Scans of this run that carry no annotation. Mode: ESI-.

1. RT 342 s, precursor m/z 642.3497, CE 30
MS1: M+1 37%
494.2338 (23);
624.3529 (21);
642.3517 (100)

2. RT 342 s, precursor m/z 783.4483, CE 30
783.3552 (67);
783.4281 (22);
783.4462 (100)

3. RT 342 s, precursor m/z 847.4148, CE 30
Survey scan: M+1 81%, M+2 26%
847.4075 (100);
847.4419 (21);
847.4576 (18)

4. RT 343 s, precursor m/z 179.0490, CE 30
59.0121 (19);
61.9887 (25);
66.0123 (39);
90.9727 (100)

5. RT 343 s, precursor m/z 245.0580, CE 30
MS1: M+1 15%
46.9963 (42);
82.9756 (75);
135.0589 (83);
148.9696 (100)

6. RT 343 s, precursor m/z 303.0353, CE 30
285.0271 (100)

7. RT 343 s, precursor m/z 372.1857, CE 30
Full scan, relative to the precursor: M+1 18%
87.0576 (13);
113.0352 (8);
145.1015 (14);
158.0946 (14);
187.1055 (100);
214.1482 (17);
258.1498 (26);
271.1789 (49);
328.1898 (43);
372.1822 (92)

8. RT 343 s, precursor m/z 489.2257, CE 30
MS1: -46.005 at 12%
130.0623 (9);
160.0716 (3);
188.0647 (4);
201.0947 (15);
401.1716 (37);
415.1793 (27);
415.2108 (21);
445.1993 (100);
489.2280 (32)

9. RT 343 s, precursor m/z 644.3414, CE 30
600.3146 (69);
600.3755 (29);
626.3439 (100)

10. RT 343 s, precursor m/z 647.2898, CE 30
41.9972 (7);
543.2570 (12);
587.1829 (100);
587.2174 (38);
603.2156 (63);
603.2587 (25)

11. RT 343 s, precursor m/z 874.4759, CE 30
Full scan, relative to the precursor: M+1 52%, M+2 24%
830.4468 (5);
874.4772 (100)

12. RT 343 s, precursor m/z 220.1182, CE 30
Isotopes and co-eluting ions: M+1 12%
59.0152 (100)

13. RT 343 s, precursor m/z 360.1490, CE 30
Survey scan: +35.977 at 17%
88.0422 (36);
122.9658 (20);
144.0770 (100);
145.0647 (27);
145.0715 (22);
158.0945 (54);
174.0889 (48);
229.1188 (20);
229.1326 (34);
330.1442 (82)

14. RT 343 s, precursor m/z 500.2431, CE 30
253.0931 (4);
272.1324 (7);
370.1785 (7);
456.2094 (5);
500.2503 (100)

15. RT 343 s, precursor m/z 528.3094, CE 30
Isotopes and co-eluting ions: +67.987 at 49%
128.0402 (31);
179.0517 (5);
284.1358 (52);
528.3043 (100)

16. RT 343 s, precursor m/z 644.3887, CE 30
600.3154 (13);
600.3610 (26);
644.3890 (100)

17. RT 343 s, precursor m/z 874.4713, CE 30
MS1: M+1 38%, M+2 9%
830.4197 (11);
874.4737 (100)

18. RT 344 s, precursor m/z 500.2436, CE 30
371.2634 (13);
482.2670 (8);
500.2452 (100)

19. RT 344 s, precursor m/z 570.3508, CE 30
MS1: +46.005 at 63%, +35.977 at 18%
570.2173 (7);
570.2451 (21);
570.2643 (13);
570.2856 (28);
570.3528 (100)

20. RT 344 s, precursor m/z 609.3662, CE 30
565.3358 (90);
579.2146 (7);
609.3687 (100)

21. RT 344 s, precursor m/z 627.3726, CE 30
128.0362 (4);
384.2625 (7);
627.3749 (100)

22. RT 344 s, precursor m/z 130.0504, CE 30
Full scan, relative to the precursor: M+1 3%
86.0302 (100)

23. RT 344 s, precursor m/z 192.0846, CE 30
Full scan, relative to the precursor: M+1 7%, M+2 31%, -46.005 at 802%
60.9939 (100);
61.0170 (1)

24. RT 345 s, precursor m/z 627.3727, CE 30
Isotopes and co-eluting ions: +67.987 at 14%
627.2856 (53);
627.3629 (47);
627.3846 (100)

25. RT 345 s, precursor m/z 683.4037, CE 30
653.3805 (6);
681.2252 (3);
683.4090 (100)

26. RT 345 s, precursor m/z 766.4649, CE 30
766.3179 (30);
766.3723 (30);
766.4435 (12);
766.4623 (61);
766.4939 (100);
766.5255 (12)

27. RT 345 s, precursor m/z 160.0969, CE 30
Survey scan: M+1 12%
59.0167 (100)

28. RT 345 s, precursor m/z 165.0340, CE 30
75.0095 (23);
77.0414 (100);
121.0320 (82)

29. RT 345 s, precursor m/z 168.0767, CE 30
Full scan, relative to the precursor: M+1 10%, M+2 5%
58.0299 (100)

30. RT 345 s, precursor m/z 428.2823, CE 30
87.0595 (4);
145.0951 (55);
200.1735 (33);
384.2969 (36);
428.2810 (100)

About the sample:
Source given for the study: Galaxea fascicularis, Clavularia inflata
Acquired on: ABI Sciex 6600 TripleTOF
This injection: treatment: heat stress (33 °C); time: 72 h; material: whole coral holobiont; method: HILIC, negative mode; chromatography: HILIC; ACQUITY UPLC BEH Amide (100 x 2.1mm,1.7um)
Data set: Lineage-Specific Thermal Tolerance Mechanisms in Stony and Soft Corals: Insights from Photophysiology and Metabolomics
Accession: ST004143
